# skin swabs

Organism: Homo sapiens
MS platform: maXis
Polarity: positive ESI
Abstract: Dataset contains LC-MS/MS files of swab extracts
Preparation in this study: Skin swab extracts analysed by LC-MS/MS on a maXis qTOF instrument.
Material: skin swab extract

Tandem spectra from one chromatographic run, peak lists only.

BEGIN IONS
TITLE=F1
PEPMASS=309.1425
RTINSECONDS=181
85.1040 58
139.0477 43
180.0903 74
207.0065 16
211.1442 38
247.1358 57
252.1327 24
262.1060 38
273.1125 25
274.2198 41
289.2905 40
291.1184 31
307.1937 29
309.1453 999
END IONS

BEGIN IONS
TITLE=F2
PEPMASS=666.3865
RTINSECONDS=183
103.0369 46
131.0686 36
133.0850 64
134.0874 53
147.0708 54
176.0982 27
177.1137 55
178.1110 29
191.0811 36
201.1163 33
284.1836 68
307.1190 30
322.1235 32
331.1929 39
339.1108 26
346.1487 26
352.2271 31
398.2308 33
411.2146 42
418.2708 26
458.0769 27
478.9937 29
484.7630 36
522.6996 27
530.2264 30
552.3165 29
609.2069 29
622.0254 119
629.2590 28
631.3238 32
649.3719 188
650.3782 63
664.3033 39
664.3656 65
664.4044 37
666.3872 999
END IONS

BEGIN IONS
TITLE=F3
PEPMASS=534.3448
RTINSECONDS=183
89.0596 109
103.0749 118
103.0887 48
133.0827 143
134.0896 40
142.0525 58
147.0976 67
177.1141 123
181.0993 40
187.1403 40
191.1274 44
235.9754 48
246.1443 45
265.1419 65
265.1731 38
275.1265 55
277.1020 57
283.1739 52
284.1832 134
289.0873 65
299.0681 46
301.1327 59
307.1838 42
357.0528 41
367.2211 49
371.2301 53
385.1437 46
401.2163 41
499.2329 44
517.3232 327
518.2679 43
518.3293 172
519.3232 38
523.8272 55
530.4946 72
534.3470 999
END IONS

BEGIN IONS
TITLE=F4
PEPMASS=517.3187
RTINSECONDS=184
89.0567 287
110.0679 128
130.0844 146
133.0863 157
147.1135 110
175.0993 157
177.1120 373
178.1138 142
213.1217 117
228.1235 225
228.1755 126
251.1476 123
272.1090 119
284.1824 999
285.0599 146
295.1045 139
303.1530 97
309.0629 142
314.2093 97
329.1568 90
341.1208 94
349.6805 160
350.0377 96
379.6936 168
409.1765 133
410.2364 180
413.1691 130
436.2239 164
445.2214 124
447.2444 128
457.0118 108
461.2443 171
498.3070 101
499.2911 92
515.2921 96
517.3165 289
END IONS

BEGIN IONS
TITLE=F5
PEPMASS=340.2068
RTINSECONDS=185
80.0565 47
89.0588 517
130.0852 70
133.0855 999
134.0867 70
146.0966 63
155.0985 136
177.1103 511
178.1118 83
195.1259 62
221.1395 138
309.1872 48
327.1918 40
338.1906 82
340.2065 68
END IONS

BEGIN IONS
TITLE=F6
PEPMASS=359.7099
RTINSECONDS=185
89.0589 999
111.0804 143
121.0353 139
133.0864 945
134.0878 144
144.0756 256
166.0901 295
171.1887 131
174.0815 185
177.1109 838
188.1006 263
210.1172 202
217.1036 121
227.1758 240
228.1826 127
232.1227 218
233.0675 129
244.1499 119
273.1042 122
282.1010 125
286.1844 150
296.1870 138
321.1205 122
331.1676 178
337.1543 180
340.2057 191
340.7091 459
342.2155 168
351.1963 788
END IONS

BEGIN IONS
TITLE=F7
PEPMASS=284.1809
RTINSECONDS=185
85.0282 798
97.0652 736
114.9742 614
170.1982 999
171.1072 570
173.1344 745
195.0995 517
225.2639 622
231.0979 552
244.9878 412
247.1296 824
247.1714 780
265.1205 727
265.1544 421
266.1453 596
266.1788 578
268.1226 640
269.1151 780
282.1824 421
END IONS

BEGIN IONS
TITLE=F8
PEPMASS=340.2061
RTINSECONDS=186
87.0450 115
87.0592 134
89.0616 184
90.0719 147
102.0692 327
133.0859 999
135.0757 84
139.0731 123
151.0992 114
161.0979 158
175.0958 147
177.1109 508
185.1194 152
189.1388 81
196.1355 86
203.1265 123
204.9942 104
208.1226 175
211.0898 103
218.1592 75
221.1344 198
235.0766 112
256.8742 135
267.9825 104
276.0717 61
276.1060 98
283.1721 132
293.0966 77
295.1449 132
303.1674 94
310.1870 84
321.1600 137
324.2155 101
336.2264 100
338.1620 123
338.1925 83
END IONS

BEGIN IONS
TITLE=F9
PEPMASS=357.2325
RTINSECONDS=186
88.0462 194
89.0634 301
103.0429 313
122.0663 280
131.0689 278
133.0851 838
133.1066 224
135.0766 205
144.0669 233
161.1138 196
177.1102 826
187.1025 233
188.1071 350
194.1416 168
199.1146 257
210.1101 175
213.1104 173
216.1482 163
251.1427 170
259.1743 184
267.1788 226
275.1673 163
287.1729 233
292.0681 196
319.1939 168
323.1546 191
340.2089 999
340.7100 292
348.7279 236
349.2302 173
351.1914 224
357.2276 170
END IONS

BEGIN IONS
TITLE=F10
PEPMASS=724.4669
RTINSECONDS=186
105.0679 131
121.0980 88
133.0861 114
161.0489 86
221.1386 68
249.0374 87
260.0558 90
265.1614 91
289.9414 91
320.1117 110
343.2067 87
345.2157 154
351.2075 73
353.1523 121
357.1316 88
366.2063 113
381.1924 88
397.2468 96
407.2450 74
408.1872 83
427.2444 113
431.1888 108
462.2452 99
465.2008 91
508.0793 74
519.1716 145
533.0412 108
578.7671 109
600.1761 90
646.4055 94
662.3008 126
670.0633 119
677.3420 78
680.4012 150
683.3168 82
724.4719 999
END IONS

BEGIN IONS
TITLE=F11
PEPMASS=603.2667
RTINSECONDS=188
209.0471 75
227.0586 218
228.0625 62
245.0680 183
246.0694 49
415.1625 999
416.1660 179
417.1610 71
456.1862 115
457.1857 47
END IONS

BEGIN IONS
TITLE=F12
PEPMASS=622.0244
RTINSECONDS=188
134.0874 39
209.0507 40
219.1351 44
225.0190 75
227.0588 56
243.0342 77
260.0825 39
261.0444 93
269.9355 55
271.9782 43
289.9373 42
292.9801 37
303.1388 37
309.1721 38
373.9705 60
377.1411 41
393.9645 43
415.1768 60
419.2118 38
430.1351 41
431.1335 419
432.0858 40
432.1396 150
432.1852 291
433.1824 39
434.1909 43
435.1350 58
437.1476 97
437.1919 37
539.9993 103
572.3441 39
585.9427 41
586.9409 40
590.6608 46
620.3725 170
622.0267 999
END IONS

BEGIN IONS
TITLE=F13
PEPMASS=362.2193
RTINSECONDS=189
87.0387 61
89.0596 999
107.0874 46
121.0998 60
124.0803 118
130.0861 90
133.0860 807
135.0884 46
141.0185 46
141.0926 43
146.1003 75
153.0626 54
155.1005 101
168.1073 49
175.0965 134
177.1126 403
180.1238 54
193.0511 208
194.0500 99
199.0959 62
199.1222 49
221.1352 176
222.1491 54
224.9566 46
228.1193 43
239.1493 53
243.1483 57
250.1833 46
265.1604 144
278.2086 47
324.2166 120
327.2008 63
343.1329 56
360.1926 51
360.2272 65
362.2164 246
END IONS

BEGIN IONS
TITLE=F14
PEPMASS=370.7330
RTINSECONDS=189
85.0671 103
89.0611 541
103.0402 208
130.0904 94
133.0859 999
151.0935 84
156.1424 81
159.1033 95
166.0914 81
175.0933 98
175.1137 73
177.1117 872
177.1578 93
188.1240 107
199.1216 158
203.0760 79
221.1376 358
221.1697 92
223.1286 82
237.1346 92
243.1482 152
262.1397 82
301.1441 74
309.1997 78
318.7070 78
327.1933 228
332.0860 80
333.2239 99
351.1732 101
362.2260 524
362.7152 96
363.2328 76
363.7184 110
368.2078 103
368.2410 85
369.1888 77
END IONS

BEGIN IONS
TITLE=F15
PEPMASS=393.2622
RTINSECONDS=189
89.0611 501
129.0522 253
133.0867 999
153.0967 295
156.0583 189
175.0943 389
177.0900 221
177.1184 758
188.0979 262
191.1065 200
209.1252 256
212.0972 236
221.1543 212
261.0526 253
264.9431 180
267.1820 183
282.1829 195
296.7847 183
309.1934 253
318.0759 192
322.1756 192
327.2121 312
329.1283 221
331.1407 277
333.1288 203
333.1628 345
353.2138 451
357.2073 183
359.2027 242
375.1870 256
377.1705 401
390.6737 248
391.1853 310
391.6995 292
393.2659 192
END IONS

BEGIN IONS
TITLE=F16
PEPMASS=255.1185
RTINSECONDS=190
144.0763 132
158.9965 147
160.9910 215
201.0930 172
208.1289 67
210.1522 165
211.1282 87
213.1633 157
239.1537 192
255.1199 999
END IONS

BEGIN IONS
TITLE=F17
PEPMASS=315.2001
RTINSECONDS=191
93.0473 281
109.1030 160
141.0584 273
145.1020 182
149.0967 177
151.0728 185
168.1210 199
171.1124 157
177.1138 292
186.1457 292
186.1826 268
194.1154 246
199.0973 155
211.1507 199
223.0910 315
223.1284 157
227.0548 179
228.1243 292
229.1573 298
231.0937 367
237.1588 168
237.1883 270
241.0934 215
244.1224 215
255.1713 999
268.1018 199
271.2017 199
271.2695 290
281.1293 166
281.1513 168
281.1846 201
296.1170 226
297.2541 188
313.0836 229
313.1480 212
315.2010 436
END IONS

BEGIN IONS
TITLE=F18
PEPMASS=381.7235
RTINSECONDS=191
89.0598 997
102.0667 189
133.0869 999
175.0981 136
177.1124 721
181.0372 138
207.1187 154
216.1165 154
223.1526 144
225.1622 210
231.1220 136
251.0860 140
252.2080 173
259.1844 185
272.1773 152
300.0603 158
307.1981 132
309.1964 148
318.2004 173
321.1774 111
328.8549 177
334.1645 150
336.1454 158
344.2533 130
345.1264 162
347.1448 208
350.1211 123
362.0390 115
362.2154 111
362.2651 117
362.7199 136
363.2580 257
366.1757 130
373.7059 273
379.1772 109
END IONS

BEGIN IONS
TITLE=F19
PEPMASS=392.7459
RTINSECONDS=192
89.0586 708
102.0690 106
130.0845 90
131.0727 52
133.0851 999
134.0857 109
144.0799 43
176.1117 56
177.1099 522
199.1233 130
221.1366 286
230.1394 44
243.1501 90
265.1593 47
309.1869 89
353.2228 49
362.2170 46
371.2313 65
375.1805 49
384.2350 134
391.1972 65
END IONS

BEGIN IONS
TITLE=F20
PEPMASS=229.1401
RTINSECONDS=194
155.1043 445
155.1266 220
167.1034 49
177.1259 247
184.1709 257
194.1770 105
209.9980 272
211.0845 102
211.1272 201
229.1388 999
END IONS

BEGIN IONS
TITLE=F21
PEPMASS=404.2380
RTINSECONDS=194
89.0594 207
90.0623 59
133.0847 357
134.0977 83
149.0183 73
149.0334 59
166.0885 98
167.1062 78
171.0943 73
177.1221 60
191.1385 68
193.0497 999
194.0631 63
199.1263 100
206.1364 68
210.1143 61
217.1063 67
221.1379 140
222.1423 58
225.1065 63
237.0723 117
246.1440 85
254.1384 80
262.1339 80
279.1422 63
281.1059 57
282.0417 85
362.0123 63
364.0955 63
367.1800 100
371.2349 59
387.1607 356
394.2090 61
395.2182 77
402.1519 56
402.2629 58
END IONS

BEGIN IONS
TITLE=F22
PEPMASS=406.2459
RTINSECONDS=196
89.0596 266
113.0616 110
119.0679 79
124.0782 100
133.0854 999
133.1133 80
155.0962 174
168.1079 91
175.0767 81
175.1003 78
176.0947 90
177.1116 344
184.0913 82
189.1234 76
193.0478 121
199.1260 132
216.1245 72
222.1349 74
230.1514 145
237.0662 91
246.1578 81
265.1591 90
283.1744 77
287.1590 96
297.1511 81
308.2271 118
326.2321 742
344.2427 256
353.2084 92
362.2514 178
363.2599 93
370.2678 73
372.1424 98
389.2327 87
396.2754 77
406.2479 388
END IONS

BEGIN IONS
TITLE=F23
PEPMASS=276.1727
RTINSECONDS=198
99.0470 136
117.0527 90
117.0732 144
133.9715 188
135.1164 190
145.0987 131
148.1026 129
171.1190 242
185.1189 90
188.1270 999
188.2413 149
189.1288 156
203.1368 118
232.1762 925
233.1796 210
239.1352 174
239.1588 118
257.0608 165
257.1451 122
259.1684 136
276.1725 531
END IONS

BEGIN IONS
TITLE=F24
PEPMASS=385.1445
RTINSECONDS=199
145.0793 32
155.0740 38
173.0800 37
195.1137 30
201.1248 41
205.1188 5
213.0796 77
220.1086 14
229.1547 29
229.2390 7
237.1743 32
251.1761 28
265.1618 32
281.1333 26
308.1942 23
311.1647 19
313.1216 37
313.1997 45
322.1517 23
333.1570 17
344.1677 24
345.1709 38
348.1497 16
348.1844 41
349.1590 53
349.2033 38
366.2023 45
383.1607 31
383.2158 61
385.1444 999
END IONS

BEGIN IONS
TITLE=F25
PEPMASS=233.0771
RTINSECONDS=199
102.0664 101
188.1216 81
199.0423 71
217.0031 99
217.1110 86
233.0746 999
END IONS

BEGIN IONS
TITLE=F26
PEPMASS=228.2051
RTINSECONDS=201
113.9665 889
147.0623 718
150.0707 773
163.9341 265
174.1039 625
175.1080 679
181.1251 726
183.1491 250
191.1072 999
194.1169 812
194.1698 117
195.1352 336
211.1327 663
212.1051 414
END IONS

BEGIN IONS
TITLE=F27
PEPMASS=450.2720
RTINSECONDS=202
89.0601 390
101.0572 130
102.0669 152
103.0392 105
133.0849 999
134.0881 338
146.0940 153
155.0980 253
175.0937 393
177.1112 728
178.1188 194
179.1142 116
188.1265 112
191.0877 116
193.0444 353
199.1225 386
201.1301 112
211.1024 120
221.1413 412
237.0757 200
239.1565 108
265.1381 112
265.1689 115
273.0457 101
279.0761 120
279.1430 100
309.1852 108
325.1298 148
327.2205 144
333.1368 155
371.2381 105
431.1809 164
431.2231 148
433.7402 190
448.2780 112
450.2700 289
END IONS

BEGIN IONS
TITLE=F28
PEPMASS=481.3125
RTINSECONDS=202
89.0595 259
133.0872 683
134.0916 389
144.0787 164
155.0961 159
177.1106 247
188.0985 205
188.9999 154
195.1242 181
199.1068 186
204.0825 205
238.1451 157
265.1622 341
267.1182 181
277.0733 159
277.1495 171
279.1154 201
284.9942 154
291.1274 176
310.1299 183
318.1999 152
319.1933 171
327.2032 157
351.2184 167
397.2367 167
440.3209 147
445.2242 171
451.7458 149
463.2441 150
466.4961 157
470.7873 189
476.2295 150
479.2421 999
479.3075 149
479.7445 505
END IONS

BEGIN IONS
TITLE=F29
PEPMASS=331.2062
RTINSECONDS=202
98.0702 81
101.0636 80
105.0710 58
139.1167 70
149.0630 83
159.0775 116
165.0802 82
206.1276 79
227.0575 62
228.1211 83
237.1436 76
242.0529 38
243.1613 20
252.0914 70
256.0986 35
260.1776 87
271.9476 81
275.1523 60
277.9812 38
283.0522 92
284.1264 78
286.1194 69
286.2021 99
287.2076 62
290.0772 69
291.2016 55
298.0688 56
304.1094 64
329.1961 134
331.2071 999
END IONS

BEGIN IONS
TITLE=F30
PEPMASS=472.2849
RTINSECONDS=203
87.0450 41
89.0595 510
102.0676 72
131.0684 73
133.0853 999
175.0975 41
177.1114 418
199.1232 118
221.1352 257
228.1176 41
243.1510 82
249.1644 47
265.1624 130
267.1180 52
283.1678 42
287.1734 83
353.2259 48
472.2880 42
END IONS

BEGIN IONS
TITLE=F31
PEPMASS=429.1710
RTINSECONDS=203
82.9453 133
89.0629 160
94.0727 197
133.0873 204
158.1340 111
165.0837 105
175.1232 111
178.0907 130
191.1411 113
192.0708 123
193.0492 97
193.1315 113
195.1499 120
217.1028 106
222.1524 108
228.1224 227
229.1064 173
247.1324 142
259.1691 148
262.1662 100
265.1660 123
286.1669 100
288.1101 100
303.1471 120
304.1619 91
305.2109 125
313.1562 88
315.1790 150
324.0409 111
359.1815 140
387.1226 86
392.1066 106
397.2241 99
419.6830 146
427.1620 88
429.1660 999
END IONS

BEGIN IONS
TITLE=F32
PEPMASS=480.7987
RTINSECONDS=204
89.0607 609
89.0827 73
103.0424 144
114.0636 79
117.0904 180
124.0794 105
133.0855 999
134.0879 73
156.9835 97
177.1102 600
180.0961 72
199.1240 95
219.1191 81
221.1374 178
222.1405 78
228.1292 88
230.1421 88
235.0907 89
241.1346 72
243.1451 166
265.1596 111
277.1370 98
295.1068 81
295.1572 82
309.1896 143
310.1990 88
353.2094 109
384.2494 81
385.1912 72
398.2424 98
400.2516 97
445.2371 76
450.2798 85
450.7509 98
472.2862 157
479.2425 160
END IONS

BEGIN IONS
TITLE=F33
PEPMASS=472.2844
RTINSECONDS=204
87.0563 120
89.0617 449
101.0618 72
114.0628 94
124.0769 101
133.0863 999
136.0993 85
147.1035 322
148.0684 92
155.1000 127
177.1141 462
188.1256 79
193.0490 138
194.1369 98
199.1239 86
219.1025 100
221.1381 175
222.1453 73
228.1214 155
237.0748 96
243.1536 99
251.1983 79
265.1654 72
267.1703 104
279.1831 78
281.1035 147
309.1891 85
316.1024 100
364.7090 74
367.1980 79
397.2466 82
411.2678 91
435.2368 101
439.1240 89
439.2899 107
470.2799 91
END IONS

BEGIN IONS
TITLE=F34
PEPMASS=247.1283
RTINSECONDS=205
105.0678 161
111.0490 266
191.1200 252
192.1099 186
195.0634 125
202.9975 286
205.1656 189
213.1704 139
229.1503 205
230.1767 189
247.1288 999
END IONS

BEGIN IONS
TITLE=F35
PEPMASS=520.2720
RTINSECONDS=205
81.0352 202
87.0450 120
89.0566 387
111.0794 140
133.0914 129
138.0242 169
160.0445 165
177.1077 182
219.1220 214
245.0365 133
288.1606 134
301.1211 149
315.1538 134
334.1731 173
349.1713 122
353.2291 138
357.2043 173
361.1619 125
392.1052 134
412.2104 153
441.2727 134
461.2461 122
461.2736 147
475.2043 223
487.7930 164
498.4954 158
502.2279 191
503.7282 191
512.7534 205
516.7963 187
517.2819 202
517.3776 124
517.7887 180
518.2444 167
518.7576 205
520.2728 999
END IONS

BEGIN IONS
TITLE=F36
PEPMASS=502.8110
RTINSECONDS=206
87.0448 43
89.0596 420
90.0625 56
91.0627 41
102.0658 41
124.0805 62
131.0712 92
133.0865 999
155.1007 73
166.0932 48
177.1124 392
178.1134 41
210.1203 47
221.1392 160
232.1294 49
243.1486 72
307.1683 78
353.2187 86
391.1953 52
414.2661 46
473.2766 42
486.2892 60
494.2995 98
494.8044 144
501.2591 120
502.8098 92
END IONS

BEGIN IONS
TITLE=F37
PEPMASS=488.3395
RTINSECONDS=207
77.0593 297
103.0356 405
103.0729 376
123.0733 199
132.1013 262
133.0841 854
140.9005 300
155.0738 212
175.1509 326
188.0857 196
191.1253 285
193.0298 253
200.1021 228
201.1140 281
215.1775 250
218.0860 243
228.1193 999
255.1778 215
271.1123 196
282.1674 667
293.1086 253
293.1946 212
302.1716 225
307.2010 335
317.7082 218
335.2014 183
337.2234 183
353.2081 256
355.1665 354
427.2779 266
471.3402 269
472.3219 443
485.2292 228
485.3488 272
486.2546 199
488.3464 417
END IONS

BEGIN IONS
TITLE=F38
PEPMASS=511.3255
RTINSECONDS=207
87.0392 190
89.0575 201
103.0393 999
113.0612 132
119.0764 141
120.0715 152
133.0844 621
147.0716 141
177.1115 211
177.1528 141
215.1066 130
217.1048 139
221.1377 138
247.1278 218
249.0804 123
307.1821 136
309.1988 243
311.0822 152
332.1847 120
337.9386 123
353.2062 176
366.6812 157
384.7423 155
411.2332 183
424.1930 167
425.2671 141
441.2795 160
456.2408 129
477.2773 171
493.1532 138
500.3051 133
502.8119 226
505.2853 220
508.2947 183
509.7939 155
511.3222 195
END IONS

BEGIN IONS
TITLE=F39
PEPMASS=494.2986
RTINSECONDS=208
99.0442 565
113.0551 602
116.0701 647
120.0753 647
133.0862 654
157.0664 977
161.1315 455
173.1261 588
177.1139 529
179.1169 536
193.0445 705
202.1120 507
215.1328 485
218.1065 580
221.1325 801
239.1485 470
275.0934 565
311.0730 551
312.2003 433
315.2081 485
322.1083 397
333.0569 735
335.1396 500
366.1947 529
369.9560 411
376.1936 448
396.0617 507
396.2048 455
402.1988 720
413.2948 536
433.2211 404
456.2709 441
475.1595 507
491.2840 647
492.3113 624
494.2971 999
END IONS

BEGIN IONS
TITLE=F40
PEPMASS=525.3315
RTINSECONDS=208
89.0593 579
117.0919 72
133.0858 999
134.0906 72
159.1165 50
175.0976 115
177.1115 663
188.1029 111
199.1231 62
221.1369 246
223.1490 62
232.1277 145
243.1532 377
265.1583 244
267.1818 54
283.1917 84
295.6891 72
309.1902 102
310.1911 53
311.0834 87
353.2163 119
397.2432 82
439.6788 50
441.2794 58
472.2812 54
516.3221 94
516.7975 62
523.2780 103
523.7709 88
END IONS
